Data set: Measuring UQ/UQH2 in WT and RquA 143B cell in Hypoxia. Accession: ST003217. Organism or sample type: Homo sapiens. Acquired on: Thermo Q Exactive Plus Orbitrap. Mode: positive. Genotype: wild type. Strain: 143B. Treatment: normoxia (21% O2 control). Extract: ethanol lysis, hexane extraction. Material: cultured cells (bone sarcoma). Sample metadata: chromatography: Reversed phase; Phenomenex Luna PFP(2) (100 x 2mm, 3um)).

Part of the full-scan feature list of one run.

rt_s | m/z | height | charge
283 | 731.493 | 7.7e4 | -
283 | 658.519 | 1.1e5 | -
283 | 694.612 | 6.2e4 | -
283 | 863.656 | 1.0e5 | 1
284 | 688.628 | 8.7e4 | 1
284 | 659.509 | 7.0e4 | -
284 | 626.600 | 5.0e4 | -
284 | 889.676 | 6.8e4 | 1
284 | 644.590 | 1.5e5 | -
284 | 617.585 | 1.5e5 | -
284 | 615.623 | 1.4e5 | -
284 | 712.534 | 5.6e4 | -
285 | 625.475 | 4.8e4 | -
285 | 652.642 | 4.3e4 | -
285 | 693.555 | 4.2e4 | -
285 | 640.638 | 5.1e4 | -
285 | 605.608 | 5.0e4 | -
285 | 699.545 | 1.2e5 | 1
286 | 627.490 | 8.9e4 | 1
286 | 693.517 | 4.3e4 | -
286 | 653.509 | 4.6e4 | 1
286 | 833.574 | 5.1e4 | -
286 | 663.363 | 4.7e4 | 1
286 | 731.482 | 1.1e5 | -
287 | 835.221 | 4.2e4 | -
287 | 834.229 | 5.5e4 | -
287 | 629.453 | 4.0e4 | 1
288 | 836.596 | 6.1e4 | -
289 | 683.612 | 4.8e4 | -
289 | 642.619 | 1.0e5 | 1
289 | 682.610 | 8.9e4 | -
289 | 703.414 | 6.1e4 | -
289 | 624.621 | 5.4e4 | -
289 | 672.557 | 5.1e4 | -
289 | 660.625 | 1.7e5 | 1
289 | 998.288 | 1.6e5 | 1
289 | 640.645 | 5.3e4 | -
289 | 772.586 | 5.1e4 | -
289 | 825.557 | 4.9e4 | -
289 | 800.539 | 4.0e4 | -
289 | 731.495 | 4.7e4 | -
290 | 879.683 | 4.2e4 | 1
290 | 878.683 | 6.8e4 | -
291 | 712.517 | 4.1e4 | -
291 | 917.661 | 8.2e4 | 1
291 | 618.608 | 1.4e5 | -
291 | 638.658 | 1.4e5 | 1
291 | 629.620 | 5.8e4 | -
291 | 822.742 | 7.6e4 | -
291 | 607.561 | 7.5e4 | -
291 | 712.529 | 4.0e4 | 1
292 | 849.687 | 7.2e4 | -
292 | 666.608 | 4.2e4 | -
292 | 611.620 | 1.6e5 | -
292 | 822.594 | 5.6e4 | -
292 | 823.717 | 4.6e4 | -
292 | 741.554 | 6.2e4 | -
292 | 842.740 | 4.7e4 | -
292 | 703.570 | 1.5e5 | -
292 | 772.598 | 1.3e5 | 1
292 | 833.592 | 4.1e4 | -
292 | 742.564 | 1.3e5 | -
292 | 704.565 | 1.1e5 | -
292 | 693.562 | 1.1e5 | -
292 | 864.717 | 9.5e4 | 1
292 | 640.590 | 7.2e4 | 1
292 | 646.531 | 1.1e5 | -
292 | 661.515 | 9.7e4 | -
292 | 832.562 | 9.6e4 | -
292 | 705.596 | 8.1e4 | -
292 | 815.569 | 5.5e4 | -
292 | 683.409 | 4.7e4 | 1
292 | 879.695 | 4.3e4 | -
292 | 825.569 | 4.2e4 | -
292 | 817.583 | 4.1e4 | -
293 | 722.522 | 6.5e4 | -
293 | 743.563 | 1.1e5 | -
293 | 730.564 | 7.0e4 | -
293 | 760.872 | 6.7e4 | 1
293 | 775.604 | 5.5e4 | -
293 | 615.622 | 1.4e5 | -
293 | 709.385 | 9.8e4 | 1
293 | 683.419 | 4.1e4 | -
293 | 619.525 | 7.7e4 | -
293 | 636.626 | 1.8e5 | 1
293 | 823.662 | 6.8e4 | -
293 | 824.562 | 6.3e4 | -
294 | 639.659 | 5.2e4 | -
294 | 631.112 | 1.2e5 | 1
294 | 730.568 | 6.0e4 | -
294 | 670.376 | 4.4e4 | -
294 | 696.626 | 1.4e5 | -
294 | 630.404 | 7.0e4 | 1
294 | 741.549 | 4.8e4 | -
294 | 631.537 | 4.3e4 | -
295 | 648.402 | 5.2e4 | -
295 | 694.692 | 4.0e4 | -
295 | 697.633 | 7.6e4 | -
295 | 728.542 | 8.1e4 | -
295 | 772.619 | 7.4e4 | -
295 | 693.687 | 6.9e4 | -
296 | 727.580 | 1.0e5 | -
296 | 834.222 | 5.2e4 | -
296 | 835.220 | 4.7e4 | 1
297 | 611.614 | 1.4e5 | -
297 | 760.861 | 6.8e4 | -
298 | 616.621 | 8.2e4 | -
298 | 772.588 | 4.7e4 | -
298 | 730.557 | 4.2e4 | -
300 | 698.560 | 1.3e5 | 1
300 | 660.570 | 1.1e5 | 1
301 | 688.599 | 1.0e5 | 1
301 | 822.516 | 9.0e4 | -
301 | 771.628 | 7.9e4 | -
301 | 864.698 | 5.6e4 | -
301 | 668.661 | 5.5e4 | -
301 | 608.583 | 8.8e4 | -
301 | 850.695 | 4.3e4 | -
301 | 722.502 | 6.7e4 | -
301 | 646.618 | 1.1e5 | -
301 | 813.707 | 8.3e4 | -
301 | 676.663 | 7.4e4 | -
301 | 790.897 | 5.7e4 | -
301 | 878.695 | 5.5e4 | -
301 | 894.714 | 4.3e4 | -
302 | 701.545 | 4.4e4 | -
302 | 669.539 | 6.2e4 | -
302 | 760.470 | 5.7e4 | -
302 | 673.636 | 1.6e5 | -
302 | 770.603 | 1.5e5 | -
302 | 700.600 | 9.9e4 | 1
302 | 626.606 | 8.7e4 | 1
302 | 699.591 | 5.6e4 | -
302 | 774.874 | 5.3e4 | -
302 | 921.731 | 4.7e4 | -
303 | 909.243 | 4.2e4 | -
303 | 772.578 | 8.1e4 | -
303 | 772.586 | 8.1e4 | -
303 | 739.566 | 6.3e4 | -
303 | 840.537 | 5.3e4 | -
303 | 715.550 | 5.0e4 | -
303 | 908.239 | 4.6e4 | -
303 | 857.578 | 4.1e4 | -
304 | 725.543 | 7.2e4 | -
304 | 862.701 | 1.3e5 | -
304 | 714.527 | 6.7e4 | 1
304 | 861.675 | 1.2e5 | -
304 | 741.550 | 7.5e4 | -
305 | 751.561 | 1.8e5 | -
305 | 712.519 | 5.1e4 | -
305 | 814.693 | 4.8e4 | -
305 | 791.554 | 5.9e4 | -
305 | 775.605 | 5.5e4 | -
305 | 865.693 | 4.2e4 | 1
305 | 772.583 | 9.4e4 | 1
305 | 678.498 | 4.9e4 | -
305 | 945.732 | 4.4e4 | -
305 | 889.692 | 4.1e4 | -
305 | 881.758 | 4.1e4 | -
305 | 836.613 | 1.7e5 | -
305 | 835.610 | 1.7e5 | -
305 | 752.560 | 1.7e5 | -
305 | 812.614 | 1.4e5 | -
305 | 740.553 | 1.3e5 | -
305 | 772.580 | 1.2e5 | -
305 | 730.539 | 1.1e5 | -
305 | 822.539 | 8.9e4 | -
305 | 816.578 | 8.1e4 | 1
305 | 675.588 | 7.9e4 | -
305 | 704.412 | 7.0e4 | -
305 | 617.623 | 6.4e4 | -
305 | 805.589 | 6.4e4 | -
305 | 879.719 | 6.2e4 | 1
305 | 686.586 | 6.0e4 | -
305 | 917.700 | 5.5e4 | 1
305 | 871.723 | 5.2e4 | -
305 | 891.691 | 4.8e4 | -
305 | 874.784 | 4.6e4 | -
305 | 870.732 | 4.2e4 | -
305 | 688.434 | 4.2e4 | -
305 | 722.500 | 7.9e4 | -
305 | 727.448 | 7.3e4 | -
305 | 621.525 | 6.7e4 | -
305 | 858.599 | 5.1e4 | -
305 | 870.722 | 4.8e4 | -
305 | 872.753 | 4.4e4 | -
305 | 674.579 | 1.4e5 | -
305 | 760.869 | 1.3e5 | -
305 | 789.617 | 1.1e5 | -
305 | 846.551 | 4.1e4 | -
306 | 608.574 | 1.1e5 | -
306 | 837.619 | 8.9e4 | -
306 | 607.393 | 4.8e4 | -
306 | 612.028 | 4.2e4 | 2
306 | 726.453 | 1.4e5 | -
306 | 607.561 | 4.5e4 | -
306 | 661.427 | 4.1e4 | -
306 | 712.526 | 4.1e4 | -
307 | 660.635 | 5.7e4 | -
307 | 603.600 | 5.5e4 | -
